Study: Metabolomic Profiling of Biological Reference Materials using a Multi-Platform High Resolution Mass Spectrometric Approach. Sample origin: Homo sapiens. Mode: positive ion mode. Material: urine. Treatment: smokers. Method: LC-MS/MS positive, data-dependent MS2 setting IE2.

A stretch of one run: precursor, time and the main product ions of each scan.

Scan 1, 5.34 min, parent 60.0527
strong (>30%): 60.0527
weak (<5%): 54.0058

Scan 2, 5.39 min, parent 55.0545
strong (>30%): 55.0545 53.0389
medium (5-30%): 53.0025
weak (<5%): 51.0232

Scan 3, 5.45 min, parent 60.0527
strong (>30%): 60.0527
weak (<5%): 54.0058

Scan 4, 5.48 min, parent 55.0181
strong (>30%): 53.0389 53.0025
medium (5-30%): 55.0181

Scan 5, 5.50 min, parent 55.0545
strong (>30%): 55.0545 53.0389
medium (5-30%): 53.0025
weak (<5%): 51.0232

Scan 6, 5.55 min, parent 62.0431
strong (>30%): 62.0432 62.0368

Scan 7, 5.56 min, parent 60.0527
strong (>30%): 60.0527
weak (<5%): 55.9658 54.0061

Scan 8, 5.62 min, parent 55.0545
strong (>30%): 55.0545 53.0389
medium (5-30%): 53.0025
weak (<5%): 53.0137

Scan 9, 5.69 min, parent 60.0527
strong (>30%): 60.0527
weak (<5%): 58.0369

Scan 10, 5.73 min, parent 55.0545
strong (>30%): 55.0545 53.0389
medium (5-30%): 53.0025
weak (<5%): 51.0233

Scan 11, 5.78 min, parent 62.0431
strong (>30%): 62.0432
weak (<5%): 59.5771

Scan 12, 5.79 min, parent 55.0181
strong (>30%): 53.0389 53.0025
medium (5-30%): 55.0182

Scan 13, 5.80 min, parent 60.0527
strong (>30%): 60.0810 60.0527 60.0446
weak (<5%): 59.9306

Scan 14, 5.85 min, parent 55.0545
strong (>30%): 55.0545 53.0389
medium (5-30%): 53.0025
weak (<5%): 51.0233

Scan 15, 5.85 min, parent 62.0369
strong (>30%): 62.0369
weak (<5%): 59.5213 57.1344 54.0099

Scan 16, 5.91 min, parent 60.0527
strong (>30%): 60.0810 60.0527 60.0446
weak (<5%): 59.9303

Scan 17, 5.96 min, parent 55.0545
strong (>30%): 55.0545 53.0389
medium (5-30%): 53.0025
weak (<5%): 51.0232

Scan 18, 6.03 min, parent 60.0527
strong (>30%): 60.0527
weak (<5%): 54.0059

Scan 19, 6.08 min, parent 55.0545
strong (>30%): 55.0545 53.0389
medium (5-30%): 53.0025

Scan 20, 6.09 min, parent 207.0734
strong (>30%): 207.0738
medium (5-30%): 113.0209

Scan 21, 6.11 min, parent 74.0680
strong (>30%): 74.0680 56.0578
medium (5-30%): 57.0337 56.0498

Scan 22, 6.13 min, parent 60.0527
strong (>30%): 60.0810 60.0527 60.0446
weak (<5%): 59.9307

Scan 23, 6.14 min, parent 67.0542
strong (>30%): 67.0543 65.0387
medium (5-30%): 56.9650 53.0025
weak (<5%): 52.1747

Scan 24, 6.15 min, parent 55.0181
strong (>30%): 53.0389 53.0025
medium (5-30%): 55.0182

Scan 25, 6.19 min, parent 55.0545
strong (>30%): 55.0545 53.0389
medium (5-30%): 53.0025
weak (<5%): 51.0232

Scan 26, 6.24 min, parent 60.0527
strong (>30%): 60.0527
weak (<5%): 54.0058

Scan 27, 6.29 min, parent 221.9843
strong (>30%): 216.9789 198.9685
medium (5-30%): 221.9842 180.9574
weak (<5%): 155.0016

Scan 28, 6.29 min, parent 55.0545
strong (>30%): 55.0545 53.0389
medium (5-30%): 53.0025
weak (<5%): 51.0233

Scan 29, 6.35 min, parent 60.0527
strong (>30%): 60.0810 60.0527 60.0446

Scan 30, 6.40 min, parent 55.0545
strong (>30%): 55.0545 53.0389
medium (5-30%): 53.0025

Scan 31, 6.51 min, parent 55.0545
strong (>30%): 55.0545 53.0389
medium (5-30%): 53.0025

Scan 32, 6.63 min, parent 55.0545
strong (>30%): 55.0545 53.0389
medium (5-30%): 53.0025
weak (<5%): 51.0233

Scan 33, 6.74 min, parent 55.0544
strong (>30%): 55.0545 53.0389
medium (5-30%): 53.0025
weak (<5%): 51.0232

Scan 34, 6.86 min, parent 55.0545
strong (>30%): 55.0545 53.0389
medium (5-30%): 53.0025
weak (<5%): 51.0233

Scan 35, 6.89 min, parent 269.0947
strong (>30%): 269.0924 227.0844 181.0791 140.0526
medium (5-30%): 223.0889 211.1073 182.0632 166.0683 138.0369 106.0649
weak (<5%): 251.0841 197.0919 130.0498

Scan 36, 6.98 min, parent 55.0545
strong (>30%): 55.0545 53.0389
medium (5-30%): 53.0025
weak (<5%): 51.0233

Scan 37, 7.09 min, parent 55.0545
strong (>30%): 55.0545 53.0389
medium (5-30%): 53.0025

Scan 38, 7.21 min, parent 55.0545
strong (>30%): 55.0545 53.0389
medium (5-30%): 53.0025
weak (<5%): 51.0232

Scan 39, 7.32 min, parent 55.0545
strong (>30%): 55.0545 53.0389
medium (5-30%): 53.0025
weak (<5%): 53.0138

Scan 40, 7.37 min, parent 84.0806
strong (>30%): 84.0807 56.0498

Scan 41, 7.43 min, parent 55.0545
strong (>30%): 55.0545 53.0389
medium (5-30%): 53.0025

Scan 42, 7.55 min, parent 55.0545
strong (>30%): 55.0545 53.0389
medium (5-30%): 53.0025
weak (<5%): 51.0233

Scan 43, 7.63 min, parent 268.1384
strong (>30%): 250.1449 250.1069 250.0695 224.1275 170.0474 162.0215 141.1015 140.0698 138.0631 136.0616 74.0712
medium (5-30%): 130.0496 76.1093 70.0651

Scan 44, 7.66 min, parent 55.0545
strong (>30%): 55.0545 53.0389
medium (5-30%): 53.0025

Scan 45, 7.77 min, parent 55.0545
strong (>30%): 55.0545 53.0389
medium (5-30%): 53.0025

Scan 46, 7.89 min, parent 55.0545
strong (>30%): 55.0545 53.0389
medium (5-30%): 53.0025

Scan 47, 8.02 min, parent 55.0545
strong (>30%): 55.0545 53.0389
medium (5-30%): 53.0025

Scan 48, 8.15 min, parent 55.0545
strong (>30%): 55.0545 53.0389
medium (5-30%): 53.0025
weak (<5%): 51.0233

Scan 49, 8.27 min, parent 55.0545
strong (>30%): 55.0545 53.0389
medium (5-30%): 53.0025
weak (<5%): 51.0233

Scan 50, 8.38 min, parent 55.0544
strong (>30%): 55.0545 53.0389
medium (5-30%): 53.0025
weak (<5%): 51.0232

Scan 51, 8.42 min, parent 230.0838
strong (>30%): 230.0815 212.0910 188.0735 184.1156 184.0965 184.0782 171.0471 156.1215 142.0684 141.0002 137.0595 130.0496 72.0807 67.0543

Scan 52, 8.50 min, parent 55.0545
strong (>30%): 55.0545 53.0389
medium (5-30%): 53.0025

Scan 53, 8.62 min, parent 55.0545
strong (>30%): 55.0545 53.0388
medium (5-30%): 53.0024
weak (<5%): 51.0232

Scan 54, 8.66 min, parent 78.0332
strong (>30%): 78.0337 51.0232
medium (5-30%): 52.0185 50.0154

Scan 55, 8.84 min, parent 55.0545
strong (>30%): 55.0545 53.0389
medium (5-30%): 53.0025
weak (<5%): 53.0138 51.0233

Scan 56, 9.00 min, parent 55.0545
strong (>30%): 55.0545 53.0389
medium (5-30%): 53.0025
weak (<5%): 51.0233

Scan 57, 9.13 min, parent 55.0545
strong (>30%): 55.0545 53.0389
medium (5-30%): 53.0025
weak (<5%): 51.0232

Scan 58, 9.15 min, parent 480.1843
strong (>30%): 304.1535 203.0699
medium (5-30%): 480.1838 342.1787 304.1201 255.1698 227.1753
weak (<5%): 114.0911

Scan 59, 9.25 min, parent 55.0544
strong (>30%): 55.0545 53.0389
medium (5-30%): 53.0025
weak (<5%): 51.0232

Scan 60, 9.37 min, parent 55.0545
strong (>30%): 55.0545 53.0389
medium (5-30%): 53.0025
weak (<5%): 51.0233
